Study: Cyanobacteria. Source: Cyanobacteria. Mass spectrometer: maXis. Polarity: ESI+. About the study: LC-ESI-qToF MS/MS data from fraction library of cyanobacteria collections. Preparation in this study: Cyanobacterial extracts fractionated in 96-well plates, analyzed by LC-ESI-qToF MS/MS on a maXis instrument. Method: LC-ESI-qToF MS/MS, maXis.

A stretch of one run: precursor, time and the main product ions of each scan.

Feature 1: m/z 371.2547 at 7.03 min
369.2971 999
371.2539 882
310.2093 49
309.2043 32
133.1001 30
223.1301 30
335.6538 29
327.2513 28
324.1910 26
341.2595 26

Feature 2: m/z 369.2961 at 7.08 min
369.2977 999
367.2794 47
309.2091 36
139.0737 20
330.2611 19
351.2748 17
325.7124 16
259.0994 15
135.1100 15
169.1149 15

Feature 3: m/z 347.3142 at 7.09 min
151.0968 999
333.3003 739
309.2005 151
121.0643 123
183.2141 115
227.2368 82
173.1190 71
107.0673 65
133.0855 65
345.1422 63

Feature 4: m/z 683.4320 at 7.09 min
355.2813 999
683.4382 233
356.2851 217
79.0634 93
213.9482 71
613.3337 68
297.1888 63
667.3564 63
342.8646 61
549.3604 61

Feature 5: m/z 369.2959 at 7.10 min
369.2991 999
121.0642 59
367.2813 29
330.2717 21
241.2006 18
319.2361 18
113.1018 15
138.0896 15
148.0775 15
309.2085 15

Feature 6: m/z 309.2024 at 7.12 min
309.2040 999
221.1514 23
173.1197 15
210.1393 10
273.2554 8
307.1949 8
201.1392 7
72.0500 6
293.1742 6
182.1235 6

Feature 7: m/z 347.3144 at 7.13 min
151.0962 999
333.2989 315
329.2634 161
308.2461 133
347.3119 110
164.1105 103
151.8503 102
289.2773 102
162.0822 100
197.2289 89

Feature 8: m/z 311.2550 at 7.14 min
311.2567 999
309.2043 201
308.7484 57
309.1643 16
182.1286 11
280.8410 11
308.2518 10
124.9979 10
278.1891 10
201.0822 9

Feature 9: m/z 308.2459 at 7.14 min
308.2467 999
306.1564 221
306.2213 218
182.1259 160
164.1102 157
287.7437 155
259.1244 144
264.1693 136
155.0874 123
299.1026 123

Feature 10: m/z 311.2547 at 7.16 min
311.2557 999
309.2027 573
308.7487 68
309.1330 58
277.2473 50
149.0235 46
198.0347 42
309.2647 42
183.1374 40
109.0970 39

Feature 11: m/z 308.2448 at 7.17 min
308.2474 999
131.0872 495
253.1843 477
180.0558 469
58.0246 451
207.1272 407
221.1516 407
219.8483 380
209.1314 362
182.9839 354

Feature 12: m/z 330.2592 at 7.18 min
151.0962 999
133.0857 201
308.2518 123
183.2074 95
250.1092 76
287.1230 76
310.2672 76
271.2619 73
152.1005 72
213.1279 72

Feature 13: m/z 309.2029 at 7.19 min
309.2034 999
270.1974 43
179.1408 39
221.1159 38
229.0823 37
265.0985 36
121.0992 33
147.0981 33
251.1772 33
167.1122 33

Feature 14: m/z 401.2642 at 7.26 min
401.2669 999
399.3089 793
151.0964 89
398.2436 52
193.0779 40
129.9826 35
191.1442 34
398.2741 32
171.1214 32
324.3737 29

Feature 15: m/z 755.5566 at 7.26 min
355.2817 999
356.2865 226
355.4374 114
209.1486 100
333.1571 94
219.1052 90
434.2437 89
256.1348 85
424.2610 85
602.1272 85

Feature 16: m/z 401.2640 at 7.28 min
399.3071 999
401.2646 416
399.2068 43
253.0383 38
151.0969 33
333.3028 33
297.2019 31
289.8268 31
364.6855 31
74.8988 30

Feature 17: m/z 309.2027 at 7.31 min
309.2026 999
307.1915 71
284.1223 62
307.1099 55
208.0790 53
202.8953 51
288.1116 50
298.1841 50
159.1160 49
160.0513 48

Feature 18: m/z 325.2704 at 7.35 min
325.2703 999
286.3090 133
309.2800 120
306.1310 84
62.9806 77
58.9302 75
183.1077 69
224.1302 69
282.0699 67
309.2310 67

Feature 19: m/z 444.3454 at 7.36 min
398.3037 999
162.0910 741
444.3439 563
208.1331 521
164.1050 382
399.3066 291
129.0535 185
163.0933 146
195.1177 122
316.2668 107

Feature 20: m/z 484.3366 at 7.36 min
484.3389 999
441.3300 97
176.1329 92
481.2639 88
482.3954 83
129.9866 82
178.0876 82
286.8735 80
288.9334 76
467.2345 76

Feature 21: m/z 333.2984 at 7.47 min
151.0971 999
149.0211 114
133.0852 101
333.2985 85
177.1222 81
69.0181 79
127.1568 74
108.0726 67
113.1334 65
147.0500 63

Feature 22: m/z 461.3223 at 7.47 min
461.3261 999
459.3482 235
162.0961 149
171.0616 111
451.1779 106
219.0435 98
327.2731 96
397.1325 96
299.2716 94
174.0472 92

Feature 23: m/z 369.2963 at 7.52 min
369.2973 999
367.2809 346
367.2258 77
252.2448 66
276.1880 62
309.2032 60
251.2122 59
325.1487 55
280.2614 54
294.2762 52

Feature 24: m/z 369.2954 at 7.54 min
369.2972 999
367.2840 137
309.2067 95
243.0589 80
313.2021 75
325.9171 75
361.2093 73
223.1540 70
183.1779 64
140.0495 60

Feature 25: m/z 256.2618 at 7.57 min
256.2632 999
102.0913 69
104.0776 64
207.1645 64
254.1480 61
213.1338 57
222.1443 57
183.1131 56
124.1207 55
117.0857 54

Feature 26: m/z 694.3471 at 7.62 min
694.3463 999
210.1452 210
416.2350 206
182.1537 194
154.0663 169
394.2535 146
155.0726 134
441.2998 132
417.2322 127
156.0606 125

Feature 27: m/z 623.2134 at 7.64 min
325.2713 999
623.2170 178
596.1968 165
463.1379 140
321.2337 134
471.8352 125
554.3029 125
392.8045 122
370.3073 118
249.1308 111

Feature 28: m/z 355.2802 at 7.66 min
355.2822 999
353.2647 350
109.1012 57
336.7607 54
336.2479 53
340.3629 52
113.0783 48
130.9983 48
307.1660 47
314.2761 47

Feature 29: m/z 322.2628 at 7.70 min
320.2240 999
320.1436 906
322.2660 719
201.1558 639
312.7795 586
139.1065 493
267.2060 493

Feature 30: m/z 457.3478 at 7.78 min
457.3503 999
141.1773 70
173.1134 62
391.3505 56
441.3767 56
374.6960 54
409.3530 54
123.0761 51
327.9353 51
438.3385 51

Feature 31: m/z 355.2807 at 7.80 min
355.2811 999
353.2657 464
308.1466 44
313.3022 42
229.0912 35
147.8134 34
338.3438 34
220.2200 32
293.2557 30
336.1859 29

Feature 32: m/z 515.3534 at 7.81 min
515.3547 999
208.1995 145
262.2093 138
456.3791 138
350.2554 131
350.7622 129
370.7729 129
512.3115 122
392.6587 120
141.1277 116

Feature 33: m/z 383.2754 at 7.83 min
383.2755 999
363.3019 450
381.2612 310
364.3041 247
374.0414 135
180.0983 129
195.1152 127
169.1094 116
105.0768 114
153.0641 112

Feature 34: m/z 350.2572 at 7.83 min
350.2569 999
313.2751 582
295.1993 379
333.3021 310
331.2849 218
226.9485 214
237.8951 210
308.8983 199
250.1341 188
331.2098 184

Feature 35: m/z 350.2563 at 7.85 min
350.2564 999
313.2738 954
331.2163 269
314.2754 253
313.2076 217
130.9981 178
54.0122 175
281.2781 159
136.0136 156
299.1508 156

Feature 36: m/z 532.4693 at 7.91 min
532.4716 999
514.4622 431
515.4630 210
529.3687 139
499.5091 135
496.4416 133
217.0741 129
109.1011 126
191.1055 124
285.1263 120

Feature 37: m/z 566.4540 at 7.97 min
566.4547 999
548.4424 764
549.4457 348
530.4332 239
525.3362 106
108.0994 90
226.9507 86
531.4377 81
173.0979 77
502.4407 77

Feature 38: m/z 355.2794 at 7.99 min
355.2820 999
353.2107 95
337.3070 72
185.1576 37
231.0992 36
311.1956 34
288.9323 33
197.1703 31
145.1112 30
336.7889 30

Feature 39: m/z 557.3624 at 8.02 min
557.3640 999
413.2576 63
531.3929 34
206.1001 31
109.1053 28
516.1979 28
515.3075 27
303.2508 26
327.2404 26
439.2847 26

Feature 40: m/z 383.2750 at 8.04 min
383.2761 999
304.2624 38
302.2568 27
267.1179 25
273.9529 25
307.8742 22
380.2857 22
156.9668 21
330.3487 21
269.7885 20

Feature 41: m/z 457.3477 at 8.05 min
457.3500 999
209.0798 220
455.3202 137
210.1253 124
212.0772 115
173.0532 103
224.1001 101
245.1606 100
165.0858 92
307.2425 90

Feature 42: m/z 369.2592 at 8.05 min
369.2598 999
224.9142 515
304.2566 461
125.0624 446
184.8902 407
270.2824 384
204.0252 376
221.1454 376
367.2061 361
145.0966 354

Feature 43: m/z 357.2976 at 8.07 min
355.2824 999
247.2410 287
339.2915 243
265.2498 197
340.2950 176
265.2753 123
266.2557 95
267.2613 79
108.1035 74
181.1575 73

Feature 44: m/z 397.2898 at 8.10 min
397.2914 999
395.2700 124
230.2555 122
272.1671 104
361.7347 92
128.1077 90
394.1945 89
395.2146 89
378.2217 83
376.2696 79

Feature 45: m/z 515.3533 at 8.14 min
515.3561 999
513.3371 948
279.2023 82
387.2901 79
158.9614 76
210.0388 75
453.3268 72
463.8716 70
513.2175 70
161.0929 69

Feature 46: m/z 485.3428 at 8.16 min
485.3440 999
425.3253 40
483.2604 21
450.2397 18
185.1359 16
283.3416 15
139.1488 14
150.0969 14
445.3501 13
483.3633 13

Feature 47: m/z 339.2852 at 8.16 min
339.2870 999
308.1994 67
337.2385 66
331.1115 62
149.1329 61
176.9606 58
195.0798 57
262.8191 57
321.2985 56
325.1736 56

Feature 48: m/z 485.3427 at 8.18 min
485.3445 999
483.2688 28
483.3366 22
366.8293 16
330.3878 16
483.7738 15
402.1657 15
265.1702 14
226.9429 13
454.6979 13

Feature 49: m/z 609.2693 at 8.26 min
609.2670 999
591.2635 206
490.2036 164
476.1992 151
475.2104 149
607.4058 143
299.1859 141
111.1187 122
501.2105 120
239.1312 115

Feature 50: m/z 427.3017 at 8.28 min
427.3027 999
425.2798 67
205.1584 31
411.3752 26
390.1708 25
425.3372 23
377.2049 23
212.9798 22
295.1678 22
185.0222 21

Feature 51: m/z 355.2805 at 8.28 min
355.2806 999
340.2126 85
205.1385 62
293.1743 62
317.1346 61
231.1718 60
299.1922 58
221.8803 56
300.1984 55
125.0581 53

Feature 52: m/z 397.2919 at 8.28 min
397.2919 999
181.1069 67
136.1181 61
176.1038 61
395.3093 56
380.4122 53
155.1793 42
328.1701 40
394.2187 40
223.1599 39

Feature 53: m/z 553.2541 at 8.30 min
553.2520 999
551.3592 185
419.1836 100
524.8436 78
173.0979 75
550.2627 75
191.0809 72
223.1896 66
550.6316 64
181.1175 61

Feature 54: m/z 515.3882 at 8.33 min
515.3915 999
376.0926 67
227.0298 65
378.0791 65
428.9228 65
340.2017 63
135.1239 62
226.9548 61
512.4080 61
197.0502 58

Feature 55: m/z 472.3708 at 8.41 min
472.3644 999
162.0877 718
289.0789 708
426.3266 650
168.0140 572
339.2846 553
372.2426 553
449.7457 533
427.3372 504
129.9928 475

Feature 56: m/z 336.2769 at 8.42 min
336.2772 999
187.1317 257
178.1308 131
95.0907 118
317.3072 92
98.9763 91
200.8595 86
196.1376 81
303.2198 81
214.0005 80

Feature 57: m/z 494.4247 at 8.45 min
336.2775 999
336.7812 522
178.1304 228
337.2817 177
187.1315 137
356.7950 89
494.4221 79
338.7740 63
387.2824 61
355.2560 59

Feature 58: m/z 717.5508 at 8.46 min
401.2566 999
355.2508 382
402.2638 376
399.2137 368
373.2653 186
356.2475 139
401.2079 135
717.5461 131
336.7886 125
457.8560 118

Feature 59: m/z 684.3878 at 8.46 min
684.3904 999
339.2856 130
367.2773 127
340.2917 95
422.2427 79
638.3444 75
421.2386 65
639.3475 65
476.2467 64
508.2776 63

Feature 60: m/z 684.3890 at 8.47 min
684.3913 999
596.3333 105
597.3404 94
638.3433 80
421.2445 76
610.3553 75
367.2855 63
339.2821 54
656.3527 51
340.2975 49

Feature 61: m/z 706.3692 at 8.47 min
706.3721 999
355.1859 65
430.9102 56
323.7323 55
430.7461 52
297.1335 51
149.0963 47
547.8653 46
213.0871 45
392.2568 45

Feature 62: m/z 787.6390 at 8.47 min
471.3425 999
472.3486 535
423.2443 140
469.2442 140
473.3480 126
474.3595 78
449.5260 70
461.8593 57
785.5043 55
164.0671 54

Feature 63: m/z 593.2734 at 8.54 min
593.2754 999
533.2533 237
525.3318 107
446.2135 82
447.2115 79
590.4239 77
504.2076 74
193.0808 71
269.1029 71
562.3740 71

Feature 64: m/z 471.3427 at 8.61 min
471.3440 999
289.0927 73
469.3206 55
213.1135 52
208.9675 49
421.8257 49
427.2181 46
329.7875 45
405.8541 45
468.2809 45

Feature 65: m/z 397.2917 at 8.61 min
397.2920 999
395.2221 175
144.0965 73
322.3234 71
365.3632 71
337.2787 70
147.1249 64
109.1024 62
362.2882 62
362.1859 61

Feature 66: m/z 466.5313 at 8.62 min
466.5329 999
463.7757 150
380.1524 91
464.2798 88
431.3458 82
398.3053 80
191.1058 74
464.3116 71
214.2453 67
422.9710 67

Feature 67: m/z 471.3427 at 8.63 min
471.3438 999
468.5466 64
469.3322 38
468.3245 33
468.2505 28
226.9584 25
430.8290 24
398.1842 24
403.1919 24
331.1260 23

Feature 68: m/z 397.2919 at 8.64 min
397.2910 999
191.1080 232
173.0979 155
381.3091 97
381.3522 91
192.1168 80
149.0965 75
216.1429 71
293.0960 71
319.2398 68

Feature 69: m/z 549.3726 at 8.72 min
549.3765 999
519.5140 148
123.1183 125
229.1098 123
115.0808 116
181.0722 113
290.2546 113
257.0852 111
294.1636 109
313.2798 109

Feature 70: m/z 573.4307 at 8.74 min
573.4330 999
570.3304 166
571.2980 144
162.1379 128
217.0946 116
310.1729 110
313.1841 107
498.2822 100
504.3604 100
172.0990 94

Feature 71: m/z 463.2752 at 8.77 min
195.1185 999
188.0992 830
347.1151 830
461.4043 815
215.1284 799
163.1455 784
180.0849 738
319.2216 738
356.9019 738
451.2491 723

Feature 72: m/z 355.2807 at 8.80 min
355.2807 999
353.3055 109
353.2592 71
180.0797 36
154.0778 30
288.9214 28
254.1192 27
279.2224 27
160.1320 26
220.9266 26

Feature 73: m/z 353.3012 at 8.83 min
353.3022 999
288.9202 281
351.2888 173
220.9387 153
227.1049 144
315.1389 140
151.0421 137
227.1438 134
317.2872 134
155.0356 131

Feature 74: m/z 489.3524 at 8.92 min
489.3547 999
487.3369 211
487.3689 185
459.3480 134
422.3242 119
269.0766 115
189.0860 104
486.2761 104
233.0760 102
320.8847 96

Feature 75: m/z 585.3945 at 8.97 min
585.3960 999
381.2940 29
563.3041 26
442.2739 20
469.0045 20
426.0422 19
371.2374 19
430.9035 19
443.2904 18
423.0609 18

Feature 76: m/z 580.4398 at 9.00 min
199.1693 999
171.1383 692
580.4390 487
172.1428 219
185.1551 182
220.9416 159
572.3386 135
279.1595 130
381.2901 127
430.3996 127

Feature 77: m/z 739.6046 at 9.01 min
381.2961 999
382.3011 152
737.5596 130
712.5362 112
383.3063 100
167.1252 98
156.0209 93
605.8939 91
672.4457 91
103.8828 81

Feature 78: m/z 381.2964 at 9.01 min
381.2976 999
109.0991 97
378.2812 91
347.3344 39
379.1969 36
339.7868 33
272.2560 31
365.3439 31
174.1469 30
95.0869 29

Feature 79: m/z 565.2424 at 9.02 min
565.2436 999
509.3478 340
195.1010 306
503.2418 294
420.2303 254
521.2509 231
452.2201 193
226.9513 181
537.2401 167
477.2740 156

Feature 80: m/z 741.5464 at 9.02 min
741.5458 999
381.2995 184
711.5417 133
480.5395 102
257.1870 100
125.1516 95
739.4644 95
47.9801 93
383.2161 93
185.0952 91

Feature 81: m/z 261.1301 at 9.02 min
261.1310 999
131.0325 144
199.1369 126
220.1612 122
229.1698 122
183.0711 104
112.9936 102
228.1436 96
250.1470 94
238.1625 91

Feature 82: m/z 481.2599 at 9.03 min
481.2594 999
323.2206 310
441.2956 267
192.0395 245
478.2647 228
243.9501 220
412.2095 211
293.1743 207
446.2830 207
223.0469 202

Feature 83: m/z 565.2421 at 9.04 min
565.2437 999
227.2001 803
509.3403 579
563.3563 466
195.1009 262
355.2849 233
454.2290 229
511.3393 229
521.2561 225
537.2516 225

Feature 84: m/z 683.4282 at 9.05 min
353.2988 999
683.4324 494
354.3036 394
681.4363 104
359.2145 102
485.3613 102
274.1276 99
579.2485 97
352.2027 94
469.9398 90

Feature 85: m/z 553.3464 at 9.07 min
485.3603 999
551.3542 615
486.3637 338
234.1528 106
259.2049 106
279.1626 106
226.9486 104
508.3464 104
509.2488 102
256.2621 100

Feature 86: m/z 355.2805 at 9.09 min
355.2806 999
353.3018 272
304.9515 67
113.0804 53
292.8914 53
223.1330 52
295.2566 52
300.2086 52
308.2902 50
288.9164 49

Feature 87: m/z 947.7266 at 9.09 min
485.3573 999
486.3668 699
947.7369 164
487.3611 125
558.4160 118
226.9473 84
314.8419 81
234.1528 77
594.4210 75
331.1512 74

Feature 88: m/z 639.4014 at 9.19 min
639.4057 999
635.3954 169
509.2987 130
143.0853 124
612.2941 120
298.1743 107
415.2621 105
429.2526 103
637.4493 103
213.1280 101

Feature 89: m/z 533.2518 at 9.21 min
533.2554 999
461.2736 139
173.0762 133
505.2649 107
235.2048 105
460.2547 105
507.2810 101
531.3091 100
435.2607 90
432.2348 88

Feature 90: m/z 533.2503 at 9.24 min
533.2576 999
505.2591 250
461.2675 188
531.3536 145
490.3616 124
506.2659 118
530.3702 114
462.2756 108
525.3267 108
237.2387 105

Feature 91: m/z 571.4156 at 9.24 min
571.4188 999
569.3188 270
568.3865 85
301.1734 76
267.1277 73
165.0679 71
129.0941 69
216.9276 69
227.9571 66
564.8256 65

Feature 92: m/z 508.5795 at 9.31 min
508.5807 999
187.0636 108
470.6738 108
242.0885 99
208.1884 95
317.1806 93
107.0508 84
449.7964 84
478.2952 84
459.2200 81

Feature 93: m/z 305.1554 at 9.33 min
305.1568 999
286.1963 92
303.1076 80
266.1464 75
303.1828 62
275.6919 55
285.1971 55
202.9238 52
220.9296 52
265.3093 48

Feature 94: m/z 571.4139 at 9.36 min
571.4172 999
569.3132 198
534.2964 64
107.0919 57
543.8154 57
251.1772 53
271.1634 53
356.2783 53
569.8364 53
514.3817 52

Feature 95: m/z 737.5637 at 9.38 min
379.3156 999
380.3172 250
737.5587 229
226.9475 131
498.8940 121
220.9325 115
226.1757 115
252.2034 100
262.1257 98
300.8952 98

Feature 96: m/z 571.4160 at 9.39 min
571.4158 999
569.3149 133
264.2698 76
569.4489 45
135.0773 41
253.2730 39
172.0808 37
247.1311 32
543.3145 32
568.3458 32

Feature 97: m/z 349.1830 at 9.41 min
349.1815 999
346.3054 127
283.2142 105
347.1315 103
305.1845 101
347.2491 101
218.8461 98
99.9111 92
177.1301 92
183.2101 92

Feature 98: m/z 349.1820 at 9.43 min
349.1811 999
347.1407 170
346.3000 131
300.6726 128
347.3074 121
133.0886 93
339.8195 86
240.1167 84
160.1344 80
125.0535 77

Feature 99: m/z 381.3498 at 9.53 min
381.3501 999
159.1152 355
145.1003 197
261.2580 160
379.1948 156
133.0995 142
147.1180 142
200.1552 126
255.2083 116
365.3176 116

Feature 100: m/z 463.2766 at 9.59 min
461.1884 999
386.1399 926
307.1661 853
228.2399 835
297.8032 817
461.2595 817
228.1046 799
214.1781 781
173.0901 745
398.2517 745
